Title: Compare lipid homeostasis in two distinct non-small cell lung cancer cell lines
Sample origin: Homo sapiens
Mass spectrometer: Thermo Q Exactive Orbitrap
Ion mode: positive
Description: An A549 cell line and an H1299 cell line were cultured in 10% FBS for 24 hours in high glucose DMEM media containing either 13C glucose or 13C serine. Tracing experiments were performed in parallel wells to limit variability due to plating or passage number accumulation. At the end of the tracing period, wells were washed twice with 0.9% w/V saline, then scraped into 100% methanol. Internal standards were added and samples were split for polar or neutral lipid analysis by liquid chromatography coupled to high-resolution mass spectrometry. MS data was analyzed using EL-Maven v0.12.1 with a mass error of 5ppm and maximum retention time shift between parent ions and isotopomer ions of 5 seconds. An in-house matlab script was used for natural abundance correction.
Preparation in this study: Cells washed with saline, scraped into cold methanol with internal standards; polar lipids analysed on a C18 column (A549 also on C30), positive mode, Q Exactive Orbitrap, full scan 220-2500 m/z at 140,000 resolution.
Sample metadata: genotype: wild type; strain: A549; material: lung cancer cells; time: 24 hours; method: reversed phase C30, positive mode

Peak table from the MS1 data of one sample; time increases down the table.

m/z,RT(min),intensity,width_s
690.642,15.84,2.8e5,8
447.347,15.84,2.3e5,31
679.577,15.85,2.3e5,10
639.581,15.88,1.1e6,10
1254.840,15.89,7.7e5,9
1226.809,15.89,6.1e5,8
851.622,15.89,3.0e5,7
1247.738,15.89,2.5e5,5
843.514,15.89,2.1e5,7
540.332,15.91,9.2e5,183
697.526,15.91,5.6e5,11
742.517,15.91,2.0e5,8
683.572,15.92,4.7e5,10
866.592,15.92,3.3e5,10
687.583,15.92,3.1e5,8
385.273,15.92,2.8e5,11
342.299,15.92,2.3e5,10
726.653,15.94,4.0e5,36
339.289,15.94,3.6e5,10
679.556,15.94,3.0e5,8
781.548,15.97,3.3e5,13
731.535,15.97,2.2e5,16
778.538,15.98,2.8e5,13
728.523,15.98,2.3e5,10
682.522,16.02,7.3e5,11
695.566,16.02,5.2e5,9
699.577,16.02,3.0e5,10
687.537,16.04,9.6e5,10
689.544,16.05,1.1e6,10
686.534,16.05,9.7e5,11
688.541,16.05,9.3e5,10
681.519,16.05,9.2e5,11
685.531,16.05,6.9e5,10
693.557,16.05,6.9e5,11
807.564,16.08,5.6e5,18
692.554,16.08,5.1e5,12
582.546,16.08,2.2e5,21
767.676,16.11,6.6e5,15
674.619,16.11,2.1e5,17
679.576,16.12,1.0e6,17
804.554,16.12,4.8e5,17
723.542,16.14,1.2e6,10
709.585,16.14,7.5e5,9
707.578,16.14,5.4e5,10
705.571,16.14,2.6e5,9
857.579,16.14,2.3e5,8
851.622,16.15,8.6e5,15
854.570,16.15,7.1e5,9
713.600,16.15,5.6e5,9
680.579,16.17,5.7e5,15
695.549,16.17,2.4e5,11
641.588,16.18,3.9e5,15
619.613,16.18,3.2e5,8
553.390,16.18,3.0e5,8
808.567,16.18,2.6e5,19
590.482,16.20,2.2e5,7
982.892,16.22,2.7e5,13
683.685,16.27,4.0e5,16
766.578,16.27,2.1e5,9
757.548,16.28,7.3e5,10
762.565,16.28,2.5e5,9
767.581,16.28,2.2e5,10
754.538,16.30,9.7e5,9
952.302,16.30,3.8e5,6
763.569,16.30,3.1e5,10
924.271,16.31,5.2e5,8
765.576,16.31,3.5e5,10
761.561,16.31,2.6e5,6
719.573,16.35,8.5e5,22
371.054,16.37,4.8e5,96
712.549,16.38,1.4e6,21
726.504,16.38,3.0e5,19
833.580,16.38,2.8e5,11
729.517,16.38,2.1e5,19
710.542,16.40,1.2e6,20
711.546,16.40,1.0e6,23
721.582,16.40,5.6e5,24
727.649,16.40,2.2e5,19
725.594,16.41,3.4e5,10
830.570,16.43,1.1e6,9
720.577,16.43,4.2e5,21
677.560,16.44,1.1e6,9
706.594,16.44,2.5e5,6
705.591,16.45,3.1e5,9
592.460,16.47,4.0e5,16
708.697,16.47,3.3e5,14
757.700,16.47,2.5e5,51
449.294,16.48,4.4e5,197
854.647,16.48,2.6e5,9
531.547,16.48,2.3e5,8
652.449,16.48,2.3e5,6
741.575,16.50,1.1e6,28
738.566,16.50,8.3e5,22
736.559,16.50,6.6e5,24
837.642,16.50,6.3e5,9
745.589,16.50,6.0e5,28
513.537,16.50,4.6e5,7
900.711,16.50,3.0e5,9
893.609,16.50,2.2e5,8
737.562,16.51,5.9e5,24
